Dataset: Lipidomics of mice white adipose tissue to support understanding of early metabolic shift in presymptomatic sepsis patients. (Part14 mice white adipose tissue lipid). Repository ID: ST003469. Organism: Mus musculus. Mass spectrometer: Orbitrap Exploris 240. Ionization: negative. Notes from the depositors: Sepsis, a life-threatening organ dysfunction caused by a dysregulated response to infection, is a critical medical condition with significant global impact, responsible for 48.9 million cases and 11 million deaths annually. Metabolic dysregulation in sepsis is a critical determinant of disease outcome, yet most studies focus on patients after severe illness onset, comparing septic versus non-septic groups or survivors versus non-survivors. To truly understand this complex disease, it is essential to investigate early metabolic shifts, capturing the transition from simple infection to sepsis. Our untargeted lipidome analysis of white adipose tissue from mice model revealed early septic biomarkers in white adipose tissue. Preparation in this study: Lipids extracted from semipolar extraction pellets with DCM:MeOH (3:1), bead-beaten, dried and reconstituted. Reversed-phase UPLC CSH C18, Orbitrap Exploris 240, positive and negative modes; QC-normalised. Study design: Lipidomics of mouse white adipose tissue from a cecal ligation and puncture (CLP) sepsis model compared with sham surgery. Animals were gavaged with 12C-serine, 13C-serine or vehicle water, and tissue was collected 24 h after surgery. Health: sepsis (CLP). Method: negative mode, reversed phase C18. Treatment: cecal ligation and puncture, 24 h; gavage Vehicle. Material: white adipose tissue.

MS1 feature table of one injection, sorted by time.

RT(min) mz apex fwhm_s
3.19 677.139 3.9e5 5
3.19 457.297 3.5e5 7
3.19 541.165 2.8e5 5
3.19 429.179 2.7e5 5
3.19 500.228 2.1e5 4
3.19 319.231 2.0e5 5
3.19 679.473 1.8e5 6
3.19 708.426 1.8e5 5
3.19 371.065 1.8e5 6
3.19 201.071 1.7e5 5
3.19 767.438 1.6e5 3
3.19 845.402 1.6e5 5
3.19 608.151 1.5e5 7
3.19 768.156 1.4e5 5
3.19 378.857 1.4e5 7
3.19 425.257 1.3e5 5
3.20 235.926 8.5e5 14
3.20 249.978 8.2e5 7
3.20 570.211 6.6e5 7
3.20 443.223 4.5e5 7
3.20 729.453 2.8e5 5
3.20 597.079 2.7e5 5
3.20 731.066 2.2e5 5
3.20 598.082 2.1e5 4
3.20 540.163 2.1e5 6
3.20 662.422 1.9e5 5
3.20 226.966 1.9e5 7
3.20 646.427 1.8e5 5
3.20 777.414 1.4e5 4
3.20 491.359 1.4e5 14
3.20 765.436 1.4e5 3
3.20 446.845 1.4e5 5
3.21 808.572 8.8e5 6
3.21 219.892 2.7e5 4
3.21 486.228 1.8e5 7
3.21 455.318 1.7e5 6
3.21 781.556 1.6e5 5
3.21 415.115 1.6e5 7
3.21 440.094 1.4e5 6
3.22 221.889 2.6e5 6
3.22 462.147 2.4e5 5
3.22 299.027 2.4e5 5
3.22 857.461 2.2e5 7
3.22 859.457 1.9e5 6
3.22 419.110 1.6e5 6
3.22 728.444 1.5e5 5
3.22 468.167 1.5e5 3
3.22 415.228 1.5e5 6
3.23 452.119 6.7e5 5
3.23 486.159 5.4e5 5
3.23 522.135 4.3e5 7
3.23 480.171 3.4e5 5
3.23 502.101 3.2e5 3
3.23 466.171 2.7e5 5
3.23 400.147 2.5e5 5
3.23 505.172 2.2e5 5
3.23 504.098 1.9e5 5
3.23 688.369 1.4e5 6
3.23 444.226 1.3e5 6
3.24 410.176 3.0e5 5
3.25 463.095 5.4e5 3
3.25 465.093 2.1e5 5
3.26 674.128 8.7e5 3
3.26 567.088 7.6e5 3
3.26 665.137 3.8e5 3
3.26 593.122 3.7e5 4
3.26 1224.273 3.1e5 3
3.26 203.074 2.4e5 5
3.27 449.079 9.9e5 5
3.27 681.096 5.8e5 3
3.27 575.107 5.4e5 4
3.27 682.096 4.4e5 3
3.27 678.061 3.8e5 3
3.27 491.090 3.0e5 4
3.27 888.356 2.4e5 3
3.27 507.121 1.7e5 9
3.27 489.829 1.5e5 27
3.27 606.141 1.4e5 3
3.29 663.994 7.4e5 4
3.29 598.130 5.9e5 4
3.29 906.278 4.5e5 4
3.29 607.137 4.4e5 4
3.29 668.032 4.4e5 3
3.29 916.307 3.9e5 4
3.29 1125.188 3.7e5 3
3.29 720.010 3.6e5 4
3.29 608.137 2.8e5 4
3.29 730.039 2.7e5 3
3.29 887.353 2.7e5 3
3.29 694.109 2.1e5 3
3.29 697.047 1.9e5 4
3.29 693.034 1.8e5 3
3.29 848.058 1.7e5 3
3.29 625.032 1.6e5 4
3.29 341.049 1.5e5 4
3.29 623.108 1.4e5 3
3.30 649.131 8.0e5 3
3.30 748.045 3.1e5 5
3.30 850.057 1.7e5 3
3.30 645.131 1.6e5 5
3.31 744.047 5.4e5 4
3.31 734.018 3.7e5 3
3.31 754.075 3.5e5 5
3.31 738.016 1.4e5 3
3.33 297.047 5.7e5 5
3.33 745.117 3.3e5 4
3.33 655.068 2.1e5 4
3.33 225.025 1.7e5 3
3.34 502.138 2.4e5 12
3.34 255.822 1.6e5 15
3.35 468.106 6.3e5 5
3.35 221.842 4.7e5 27
3.35 821.116 4.6e5 4
3.35 256.955 4.4e5 27
3.35 493.242 3.2e5 30
3.35 478.135 2.8e5 3
3.35 803.106 2.7e5 3
3.35 229.874 2.0e5 12
3.35 472.099 1.7e5 3
3.35 436.192 1.3e5 4
3.36 641.107 9.1e5 3
3.36 219.845 7.5e5 26
3.36 210.950 5.2e5 27
3.36 217.866 3.2e5 26
3.37 785.092 6.8e5 4
3.37 707.076 2.8e5 3
3.37 734.099 2.0e5 3
3.37 418.071 1.6e5 9
3.38 805.992 2.8e5 3
3.38 416.074 1.7e5 9
3.38 257.819 1.6e5 14
3.38 816.021 1.3e5 4
3.39 215.868 4.9e5 27
3.39 225.897 3.5e5 9
3.39 239.949 3.1e5 11
3.39 229.921 2.9e5 27
3.39 680.057 2.5e5 5
3.39 231.917 2.2e5 11
3.39 795.964 2.1e5 3
3.39 352.853 2.0e5 5
3.39 512.166 1.6e5 30
3.39 227.894 1.3e5 9
3.41 430.090 2.3e5 4
3.41 299.002 1.8e5 29
3.43 670.028 2.7e5 5
3.44 621.111 4.5e5 4
3.44 640.036 3.6e5 4
3.44 659.999 1.4e5 5
3.45 630.007 3.2e5 3
3.46 734.019 7.6e5 5
3.46 754.076 5.8e5 3
3.46 770.105 1.8e5 5
3.47 651.103 4.3e5 7
3.47 203.087 4.3e5 5
3.47 341.049 2.6e5 22
3.47 815.013 1.8e5 3
3.47 699.106 1.8e5 3
3.47 683.135 1.6e5 4
3.47 773.973 1.4e5 4
3.48 567.088 7.5e5 4
3.48 1276.185 5.8e5 3
3.48 593.122 3.5e5 4
3.48 759.004 3.2e5 4
3.48 769.032 2.7e5 4
3.48 824.041 2.5e5 4
3.48 814.012 2.1e5 3
3.48 816.011 2.0e5 3
3.48 703.022 1.9e5 3
3.48 796.009 1.9e5 3
3.48 958.259 1.7e5 4
3.48 203.074 1.7e5 3
3.48 589.070 1.6e5 4
3.48 762.076 1.5e5 4
3.48 795.088 1.4e5 3
3.48 771.109 1.4e5 4
3.48 957.261 1.4e5 5
3.48 721.963 1.3e5 3
3.54 671.099 1.0e6 3
3.54 785.092 6.8e5 4
3.54 430.090 3.9e5 4
3.54 717.105 2.2e5 3
3.55 759.987 7.0e5 4
3.55 707.076 5.2e5 4
3.55 741.062 4.7e5 4
3.55 770.016 4.6e5 3
3.55 795.963 2.7e5 3
3.55 711.070 1.5e5 5
3.55 734.095 1.3e5 4
3.57 209.834 1.7e5 27
3.59 681.078 6.8e5 3
3.59 700.002 5.6e5 3
3.59 689.974 5.2e5 4
3.59 693.969 1.9e5 4
3.59 714.056 1.5e5 4
3.60 710.031 1.6e5 3
3.64 456.106 4.5e5 5
3.64 621.111 3.8e5 4
3.64 640.036 2.9e5 5
3.65 460.100 1.5e5 4
3.67 416.074 1.5e5 14
3.68 205.840 4.9e5 27
3.68 207.837 4.9e5 27
3.68 261.892 1.8e5 29
3.71 630.007 3.1e5 3
3.71 632.004 2.6e5 7
3.72 745.048 1.4e5 3
3.74 832.044 4.3e5 9
3.74 817.071 3.8e5 8
3.74 886.053 2.6e5 8
3.75 846.011 1.0e6 9
3.75 814.031 9.2e5 8
3.75 868.049 6.7e5 7
3.75 816.070 4.4e5 7
3.75 773.143 2.7e5 6
3.75 841.071 2.6e5 8
3.75 888.052 2.6e5 7
3.75 1464.238 2.4e5 5
3.75 815.155 2.2e5 6
3.75 772.147 1.9e5 6
3.76 871.048 3.6e5 6
3.76 763.157 2.8e5 5
3.76 812.102 2.8e5 5
3.76 800.092 1.9e5 6
3.76 826.057 1.8e5 5
3.76 845.146 1.5e5 6
3.76 837.053 1.5e5 5
3.76 576.863 1.5e5 6
3.76 864.070 1.4e5 6
3.77 225.025 8.2e5 4
3.77 754.177 5.2e5 4
3.77 203.074 4.6e5 5
3.77 709.169 4.5e5 3
3.77 783.097 4.1e5 4
3.77 833.041 3.9e5 9
3.77 357.014 3.7e5 4
3.77 773.068 3.5e5 5
3.77 201.071 3.4e5 5
3.77 1419.267 3.2e5 4
3.77 933.489 2.9e5 5
3.77 227.493 2.8e5 5
3.77 570.846 2.5e5 5
3.77 826.100 2.4e5 7
3.77 842.069 2.4e5 7
3.77 958.052 2.3e5 3
3.77 868.129 2.1e5 7
3.77 1418.267 1.9e5 4
3.77 638.833 1.9e5 6
3.77 797.165 1.9e5 6
3.77 816.153 1.9e5 6
3.77 798.167 1.8e5 4
3.77 854.047 1.6e5 10
3.78 1437.315 9.1e5 5
3.78 746.167 8.6e5 5
3.78 447.064 7.7e5 5
3.78 878.077 5.0e5 6
3.78 849.124 3.5e5 5
3.78 507.121 3.1e5 4
3.78 887.054 1.7e5 8
3.78 790.176 1.5e5 6
3.78 1454.244 1.5e5 5
3.78 853.048 1.4e5 8
3.79 841.173 3.5e5 6
3.79 896.082 3.4e5 5
3.79 445.084 2.7e5 5
3.79 867.128 2.2e5 8
3.79 771.146 2.1e5 6
3.80 870.048 5.8e5 7
3.80 806.043 4.0e5 8
3.80 832.093 3.6e5 6
3.80 645.130 3.4e5 3
3.80 834.041 2.5e5 8
3.81 669.120 4.2e5 3
3.81 443.247 3.0e5 4
3.81 843.147 2.2e5 8
3.81 1347.245 2.0e5 3
3.81 857.056 1.4e5 7
3.82 725.121 8.3e5 4
3.82 754.076 8.2e5 4
3.82 844.013 7.9e5 9
3.82 831.044 5.2e5 8
3.82 734.018 5.2e5 5
3.82 849.008 3.3e5 9
3.83 736.016 5.4e5 4
3.83 578.141 4.1e5 5
3.83 735.018 4.0e5 4
3.83 568.112 3.1e5 5
3.83 559.216 2.3e5 5
3.83 588.169 1.3e5 4
3.90 784.068 8.0e5 4
3.90 774.039 7.8e5 4
3.90 755.115 5.1e5 4
3.90 721.128 1.8e5 3
3.90 748.145 1.3e5 3
3.91 595.101 8.3e5 4
3.91 446.103 2.7e5 5
3.92 444.105 3.1e5 4
3.93 502.137 1.7e5 55
3.93 804.013 1.4e5 6
3.96 841.502 6.7e5 4
3.96 256.955 3.4e5 15
3.96 299.002 2.0e5 13
3.96 783.113 1.5e5 5
3.98 715.125 5.7e5 7
3.98 210.950 4.0e5 15
3.98 493.242 2.1e5 15
3.98 261.892 1.9e5 13
3.98 839.990 1.8e5 4
3.98 850.017 1.6e5 4
3.98 832.094 1.5e5 5
3.98 303.939 1.4e5 11
3.99 341.049 2.1e5 13
4.00 593.159 2.6e5 3
4.00 648.168 1.5e5 3
4.00 568.158 1.4e5 4
4.01 574.147 6.7e5 4
4.01 944.493 5.1e5 3
4.01 571.285 3.1e5 4
4.01 584.176 2.9e5 4
4.01 954.522 2.7e5 3
4.01 578.186 1.8e5 4
4.01 603.187 1.6e5 5
4.01 600.239 1.3e5 4
4.02 594.234 1.3e5 5
4.04 818.447 7.3e5 3
4.04 729.177 6.5e5 9
4.04 671.098 6.4e5 3
4.04 387.097 2.1e5 10
4.04 828.476 1.6e5 3
4.05 803.105 9.3e5 4
4.05 311.169 5.4e5 11
4.05 504.116 3.9e5 5
4.05 283.264 3.1e5 4
4.05 849.110 3.0e5 3
4.05 297.153 2.4e5 11
4.05 743.139 1.9e5 5
4.05 495.221 1.9e5 5
4.06 731.066 8.2e5 4
4.06 641.107 8.1e5 4
4.06 448.099 7.8e5 5
4.06 505.051 6.2e5 5
4.06 468.186 5.9e5 4
4.06 325.184 5.8e5 11
4.06 383.189 5.4e5 5
4.06 235.926 4.8e5 24
4.06 219.892 4.7e5 9
4.06 221.889 4.4e5 11
4.06 421.226 4.2e5 5
4.06 402.163 4.0e5 5
4.06 667.141 3.9e5 5
4.06 464.163 3.8e5 4
4.06 474.192 3.6e5 4
4.06 229.921 3.5e5 23
4.06 445.238 3.3e5 4
4.06 650.458 2.9e5 4
4.06 225.897 2.8e5 36
4.06 239.949 2.7e5 17
4.06 692.400 2.6e5 4
4.06 231.918 2.5e5 11
4.06 203.087 2.4e5 9
4.06 823.115 2.4e5 3
4.06 821.116 2.1e5 8
4.06 702.429 2.1e5 3
4.06 478.215 2.0e5 4
4.06 712.458 2.0e5 3
4.06 822.117 1.8e5 5
4.06 683.505 1.8e5 3
4.06 458.128 1.7e5 4
4.06 442.110 1.6e5 5
4.06 428.187 1.6e5 5
4.06 447.064 1.5e5 6
4.06 223.886 1.5e5 11
4.06 666.453 1.5e5 4
4.06 604.150 1.4e5 4
4.06 239.903 1.4e5 22
4.06 265.148 1.4e5 9
4.06 417.243 1.4e5 3
4.07 685.151 3.9e5 7
4.07 412.192 3.9e5 6
4.07 384.196 2.8e5 5
4.07 723.123 2.1e5 6
4.07 748.146 1.9e5 6
4.07 491.359 1.8e5 9
4.09 817.502 4.5e5 5
4.09 721.126 3.0e5 6
4.09 722.128 2.3e5 5
4.09 784.068 1.6e5 7
4.09 785.068 1.5e5 6
4.10 731.158 2.9e5 3
4.13 530.133 2.5e5 5
4.13 445.085 2.4e5 7
4.13 409.205 2.0e5 5
4.14 313.078 9.7e5 11
4.14 431.032 8.5e5 4
4.14 510.197 8.5e5 5
4.14 480.150 6.9e5 5
4.14 521.082 5.7e5 4
4.14 474.115 4.4e5 5
4.14 546.174 4.0e5 5
4.14 593.122 3.7e5 4
4.14 461.116 3.3e5 5
